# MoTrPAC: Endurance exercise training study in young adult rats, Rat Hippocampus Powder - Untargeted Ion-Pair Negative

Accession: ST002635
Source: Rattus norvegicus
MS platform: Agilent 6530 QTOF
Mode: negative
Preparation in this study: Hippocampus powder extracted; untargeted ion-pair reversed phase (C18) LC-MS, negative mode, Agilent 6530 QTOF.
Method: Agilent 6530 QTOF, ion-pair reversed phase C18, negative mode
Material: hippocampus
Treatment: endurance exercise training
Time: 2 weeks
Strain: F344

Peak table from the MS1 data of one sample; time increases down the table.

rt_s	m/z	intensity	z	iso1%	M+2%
856	1183.040	2.0e3	-	-	-
856	1131.034	1.9e3	-	-	-
856	1107.031	1.9e3	-	-	-
856	1127.032	1.8e3	-	-	-
856	1139.024	1.8e3	-	-	-
856	1105.039	1.7e3	1	87	-
856	1027.028	1.7e3	-	-	-
856	1115.033	1.7e3	-	-	-
856	1062.042	1.7e3	-	-	-
856	1064.030	1.6e3	-	-	-
856	640.397	1.6e3	-	-	-
856	1109.029	1.6e3	-	-	-
856	1048.047	1.5e3	-	-	-
856	1091.034	1.5e3	-	-	-
856	978.028	1.4e3	1	82	-
856	1004.031	1.4e3	-	-	-
856	954.042	1.3e3	-	-	-
856	1046.043	1.3e3	-	-	-
856	512.300	1.3e3	-	-	-
856	1005.022	1.3e3	-	-	-
856	962.040	1.2e3	-	-	-
856	955.020	1.2e3	-	-	-
856	570.324	1.1e3	-	-	-
856	889.012	1.1e3	-	-	-
856	934.026	1.1e3	-	-	-
856	951.011	1.1e3	-	-	-
856	834.033	1.0e3	-	-	-
857	826.774	4.1e3	-	-	-
857	955.959	2.3e3	-	-	-
857	598.338	2.3e3	-	-	-
857	1168.047	2.0e3	-	-	-
857	1035.013	2.0e3	-	-	-
857	1172.049	2.0e3	-	-	-
857	1196.060	1.9e3	-	-	-
857	1140.054	1.8e3	-	-	-
857	1103.018	1.7e3	-	-	-
857	1149.027	1.7e3	-	-	-
857	1029.022	1.7e3	-	-	-
857	1078.024	1.7e3	-	-	-
857	1060.028	1.6e3	-	-	-
